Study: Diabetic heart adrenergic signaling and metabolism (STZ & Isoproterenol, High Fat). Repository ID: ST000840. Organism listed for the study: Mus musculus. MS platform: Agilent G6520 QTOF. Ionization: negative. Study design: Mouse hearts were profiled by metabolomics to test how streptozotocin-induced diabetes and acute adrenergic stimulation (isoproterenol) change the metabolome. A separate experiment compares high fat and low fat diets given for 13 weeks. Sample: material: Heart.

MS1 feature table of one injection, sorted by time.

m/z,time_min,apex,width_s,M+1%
361.167,11.18,8.7e2,28,-
545.257,11.18,8.1e2,7,-
346.074,11.19,1.3e3,52,-
214.900,11.19,1.2e3,30,-
253.000,11.19,1.0e3,4,-
193.043,11.19,8.4e2,38,-
516.245,11.19,8.2e2,32,-
663.323,11.19,7.7e2,29,-
476.252,11.19,7.2e2,8,-
202.042,11.19,7.1e2,71,-
463.249,11.21,1.4e3,16,-
288.051,11.21,1.2e3,133,-
527.253,11.21,1.0e3,69,-
638.180,11.21,8.2e2,47,-
543.263,11.23,8.7e2,13,-
416.243,11.24,9.8e2,5,-
475.264,11.24,8.9e2,19,-
520.088,11.26,1.0e3,23,-
341.018,11.26,8.8e2,16,-
505.249,11.26,8.7e2,20,-
530.265,11.26,8.4e2,22,-
462.237,11.26,7.6e2,7,-
459.280,11.26,7.4e2,9,-
673.331,11.28,1.3e3,75,-
389.107,11.28,1.2e3,56,-
502.237,11.28,1.1e3,27,-
444.218,11.28,1.1e3,8,-
406.139,11.28,9.3e2,33,-
697.322,11.28,8.1e2,29,-
291.078,11.28,7.6e2,8,-
414.228,11.28,7.5e2,10,-
500.231,11.29,7.8e2,39,-
198.941,11.29,7.2e2,15,-
176.971,11.31,1.2e3,39,-
446.216,11.31,9.1e2,14,-
635.324,11.33,1.4e3,76,-
984.957,11.33,1.0e3,113,-
360.118,11.33,9.2e2,16,-
196.894,11.33,8.2e2,17,-
252.992,11.34,1.2e3,13,-
248.029,11.34,1.1e3,4,-
174.817,11.34,9.5e2,116,-
607.347,11.34,8.7e2,50,54
367.050,11.34,8.4e2,39,-
319.072,11.34,7.8e2,27,-
177.027,11.36,9.9e2,31,-
519.242,11.36,8.9e2,5,-
421.207,11.36,8.5e2,6,-
504.255,11.36,8.0e2,18,-
390.231,11.36,7.7e2,7,-
474.219,11.38,1.2e3,41,-
465.118,11.38,8.3e2,12,-
346.079,11.39,1.1e3,6,-
643.325,11.39,7.3e2,22,-
434.271,11.41,9.5e2,7,-
275.039,11.41,8.4e2,15,-
417.159,11.41,8.3e2,23,-
636.324,11.41,7.5e2,20,-
449.265,11.43,1.4e3,18,-
460.209,11.43,1.1e3,16,-
367.223,11.43,9.4e2,48,-
663.328,11.43,8.0e2,14,-
490.252,11.43,7.7e2,20,-
415.157,11.44,1.2e3,37,-
416.248,11.44,9.6e2,10,-
753.348,11.44,7.8e2,40,-
359.091,11.44,7.4e2,11,-
272.869,11.44,7.2e2,31,-
390.109,11.46,1.4e3,46,-
235.097,11.46,7.3e2,39,-
432.241,11.48,1.3e3,25,-
471.234,11.48,1.1e3,60,-
445.199,11.49,1.2e3,49,-
516.251,11.49,1.1e3,16,-
358.137,11.49,9.8e2,27,-
196.891,11.49,9.5e2,23,-
699.348,11.49,8.0e2,8,-
199.792,11.51,1.3e3,197,-
663.318,11.51,8.5e2,9,-
299.802,11.51,8.1e2,25,-
468.218,11.51,7.6e2,30,-
310.883,11.51,7.6e2,8,-
532.268,11.51,7.3e2,15,-
499.249,11.51,7.3e2,13,-
120.029,11.51,7.0e2,10,-
433.157,11.51,7.0e2,11,-
391.260,11.53,1.3e3,15,-
255.809,11.53,1.3e3,10,-
531.258,11.53,1.1e3,58,-
346.075,11.53,1.1e3,12,-
285.079,11.53,1.1e3,15,-
291.081,11.53,1.1e3,14,-
675.334,11.53,8.1e2,17,51
156.937,11.53,7.1e2,50,-
697.320,11.54,1.0e3,202,-
261.112,11.54,9.9e2,24,-
637.317,11.54,9.6e2,18,-
699.341,11.54,8.4e2,124,-
491.241,11.54,8.3e2,21,-
514.246,11.54,8.2e2,13,-
401.168,11.54,7.6e2,12,-
230.901,11.54,7.2e2,8,-
434.264,11.58,1.0e3,24,-
444.115,11.59,8.6e2,17,-
289.050,11.61,1.3e3,8,-
521.086,11.61,1.3e3,71,-
402.121,11.61,1.3e3,27,-
462.242,11.61,9.4e2,20,-
519.251,11.61,8.5e2,17,-
262.992,11.63,1.1e3,14,-
372.115,11.64,1.2e3,50,-
360.124,11.64,1.1e3,21,-
528.248,11.64,7.7e2,16,-
504.254,11.66,9.5e2,7,-
299.806,11.68,8.8e2,17,-
417.151,11.68,7.6e2,7,-
232.980,11.69,1.3e3,9,-
177.023,11.69,9.3e2,6,-
404.119,11.69,7.2e2,28,-
448.245,11.69,7.2e2,12,-
445.205,11.71,1.3e3,12,-
297.806,11.71,9.9e2,52,-
262.990,11.71,9.2e2,11,-
268.885,11.71,8.6e2,34,-
256.943,11.71,7.1e2,14,-
316.046,11.73,1.3e3,81,-
332.082,11.73,9.9e2,11,-
347.192,11.73,7.6e2,33,-
618.308,11.73,7.1e2,29,-
346.074,11.74,1.2e3,53,-
545.266,11.74,1.0e3,51,49
406.141,11.74,9.9e2,8,-
289.060,11.74,9.4e2,10,-
671.307,11.74,8.8e2,57,-
275.037,11.74,8.5e2,24,-
365.204,11.74,7.1e2,11,-
248.029,11.76,1.3e3,31,-
275.089,11.76,1.0e3,9,-
360.117,11.76,9.8e2,5,-
310.884,11.76,7.9e2,13,-
431.158,11.78,1.3e3,58,-
432.234,11.78,1.0e3,9,-
318.129,11.78,9.0e2,27,-
1009.961,11.78,8.3e2,177,-
336.882,11.78,7.4e2,29,-
328.941,11.78,7.0e2,58,-
261.113,11.79,8.6e2,12,-
448.238,11.79,8.1e2,9,-
460.211,11.81,1.0e3,9,-
261.110,11.82,9.3e2,19,-
364.871,11.82,8.3e2,77,-
259.966,11.84,1.1e3,58,-
176.974,11.86,9.1e2,8,-
421.200,11.87,9.0e2,10,-
643.332,11.87,8.7e2,25,-
358.136,11.87,8.5e2,24,-
312.890,11.89,8.0e2,14,-
619.308,11.89,7.2e2,51,-
404.208,11.91,1.1e3,56,-
527.254,11.91,1.0e3,62,-
445.195,11.91,9.8e2,9,-
465.118,11.91,8.8e2,17,-
671.312,11.91,8.6e2,16,-
389.106,11.92,1.4e3,69,-
275.090,11.92,1.1e3,7,-
361.167,11.92,1.0e3,29,-
448.243,11.92,1.0e3,19,-
255.805,11.92,9.6e2,7,-
120.026,11.92,9.0e2,19,-
423.077,11.92,7.3e2,8,-
173.946,11.94,1.3e3,75,-
531.257,11.94,1.3e3,22,-
446.215,11.94,1.1e3,15,-
444.113,11.94,8.9e2,30,-
729.328,11.94,8.7e2,54,-
458.198,11.96,1.4e3,139,-
196.891,11.96,1.2e3,28,-
475.258,11.96,1.2e3,9,-
432.236,11.96,1.1e3,14,-
221.829,11.96,8.7e2,19,-
699.348,11.96,7.3e2,8,-
289.055,11.97,1.1e3,12,-
360.122,11.97,1.0e3,44,-
675.327,11.97,9.8e2,63,-
547.270,11.97,8.3e2,20,-
545.258,11.99,1.1e3,23,-
500.235,11.99,8.0e2,12,-
673.328,12.01,1.3e3,30,-
176.970,12.01,1.3e3,18,-
390.228,12.01,8.3e2,7,-
358.132,12.01,8.0e2,16,-
520.092,12.01,7.8e2,13,-
319.075,12.01,7.3e2,26,-
504.250,12.02,1.1e3,12,-
275.086,12.02,1.0e3,7,-
491.250,12.02,9.9e2,16,-
500.227,12.02,8.9e2,8,-
505.254,12.04,1.1e3,9,46
521.084,12.04,1.0e3,4,-
520.087,12.04,8.2e2,33,-
